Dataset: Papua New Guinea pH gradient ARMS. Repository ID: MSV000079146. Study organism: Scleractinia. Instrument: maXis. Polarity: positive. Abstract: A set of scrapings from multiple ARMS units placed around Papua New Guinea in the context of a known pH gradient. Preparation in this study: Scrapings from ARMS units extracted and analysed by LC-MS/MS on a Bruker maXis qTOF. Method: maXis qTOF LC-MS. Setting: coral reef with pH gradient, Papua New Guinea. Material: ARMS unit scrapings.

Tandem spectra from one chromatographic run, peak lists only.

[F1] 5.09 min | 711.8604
135.001:35 158.964:42 160.988:53 172.944:38 220.104:38 230.169:42 340.151:35 363.915:38 364.978:36 366.978:51 379.756:43 390.964:36 392.961:37 448.814:49 463.217:55 485.293:39 490.983:49 500.794:37 514.804:49 515.830:42 517.794:36 525.296:81 552.849:54 562.804:37 573.744:38 709.476:36 710.239:36 711.864:100

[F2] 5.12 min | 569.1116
97.031:25 127.036:24 131.050:82 156.961:44 166.013:36 168.026:23 171.080:100 172.085:57 180.034:24 183.038:57 196.090:21 201.050:58 225.005:44 225.048:32 244.017:26 249.052:65 251.006:77 253.005:81 261.050:87 291.057:36 293.112:23 309.069:24 309.119:21 348.020:22 352.120:21 362.042:26 364.041:28 390.030:35

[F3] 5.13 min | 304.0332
96.045:74 107.016:60 117.072:67 131.044:84 143.082:73 145.101:75 147.110:72 167.069:91 168.023:63 171.034:64 171.087:65 173.017:90 175.142:68 177.032:81 184.044:88 184.116:65 189.130:89 192.042:98 201.034:100 201.056:67 206.929:64 207.075:65 210.029:86 213.054:68 215.034:65 238.994:79 260.158:65 271.071:85

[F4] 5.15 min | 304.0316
101.951:70 112.112:75 119.999:70 128.077:70 129.070:97 143.049:79 149.108:96 150.118:68 155.086:93 157.058:76 163.025:92 183.038:85 186.987:72 191.114:63 193.064:87 201.022:100 216.077:76 219.042:82 222.133:90 225.124:77 226.007:77 226.078:77 227.142:66 237.013:90 237.040:76 239.880:73 242.200:76 265.883:77

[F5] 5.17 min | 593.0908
170.020:4 171.073:4 185.104:5 205.017:9 247.035:9 249.041:8 278.020:5 285.180:4 297.163:4 313.077:5 341.096:26 349.060:9 350.070:4 367.074:100 368.075:30 369.082:5 385.083:7 387.121:5 423.136:4 429.055:4 431.037:8 445.116:4 461.877:5 549.087:6 556.050:5 560.121:4 591.095:13 593.095:8

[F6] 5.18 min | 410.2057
100.117:14 112.087:11 120.003:13 123.115:11 131.088:13 134.997:11 135.110:11 136.921:12 155.044:10 156.134:13 168.103:13 170.991:12 172.081:12 178.123:14 178.888:11 187.031:14 189.122:13 194.027:10 234.144:100 235.151:10 240.031:14 277.210:11 293.187:13 295.156:11 306.199:41 325.153:13 377.259:14 379.260:16

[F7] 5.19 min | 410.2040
127.032:14 129.099:18 136.923:18 140.967:18 161.100:21 172.129:20 184.211:15 188.922:15 194.028:14 195.954:15 207.133:14 215.128:17 234.145:100 234.188:25 234.249:29 235.139:14 241.116:17 249.054:16 304.919:16 306.199:56 306.276:15 307.155:15 307.217:35 311.137:15 323.151:14 377.248:17 408.311:16 410.208:72

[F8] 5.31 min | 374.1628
108.091:6 119.094:4 119.141:3 121.100:4 130.086:100 131.088:7 132.092:4 132.151:3 133.096:4 134.108:4 143.070:4 145.110:5 153.046:4 161.134:4 167.062:4 177.085:3 188.922:4 195.138:4 198.928:4 204.118:5 233.934:4 235.096:3 258.072:3 270.230:4 278.172:4 279.052:4 337.959:3 356.226:4

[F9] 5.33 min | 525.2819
137.098:8 140.061:8 173.075:8 185.057:8 186.096:8 221.150:8 222.899:7 223.090:7 251.177:8 288.141:7 312.207:7 336.107:9 379.189:8 382.261:10 389.226:10 390.228:8 392.232:7 407.212:8 411.210:9 426.224:8 431.140:8 465.255:23 466.261:8 467.260:7 468.289:8 511.099:10 523.324:7 525.284:100

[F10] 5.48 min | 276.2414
93.070:7 96.082:8 107.075:7 108.082:7 109.103:10 112.115:7 114.132:7 129.070:8 133.102:7 137.097:8 144.081:7 147.117:21 149.117:9 150.125:8 158.927:8 158.964:7 170.085:7 170.953:7 172.115:7 173.132:7 192.175:12 193.171:7 207.049:7 210.947:7 217.169:8 232.202:7 234.219:100 242.098:7

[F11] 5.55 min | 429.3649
99.048:11 112.076:17 113.080:13 114.060:11 116.071:72 121.100:13 131.083:13 140.069:11 145.082:11 145.099:12 147.111:11 158.083:48 173.075:13 173.169:13 175.142:21 189.165:11 244.931:12 247.035:11 256.078:12 296.129:16 306.283:13 334.276:14 352.287:25 353.018:12 353.286:18 370.298:60 371.302:22 429.365:100

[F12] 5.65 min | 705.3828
107.973:19 171.104:15 200.938:15 279.115:19 288.263:16 290.267:16 361.145:13 365.104:17 370.156:17 399.331:13 420.002:16 437.191:85 437.261:11 438.188:18 439.169:13 439.208:12 457.857:14 463.362:13 489.943:13 509.746:16 513.027:17 521.144:11 553.270:14 579.800:11 637.355:29 703.266:12 703.377:13 705.376:100
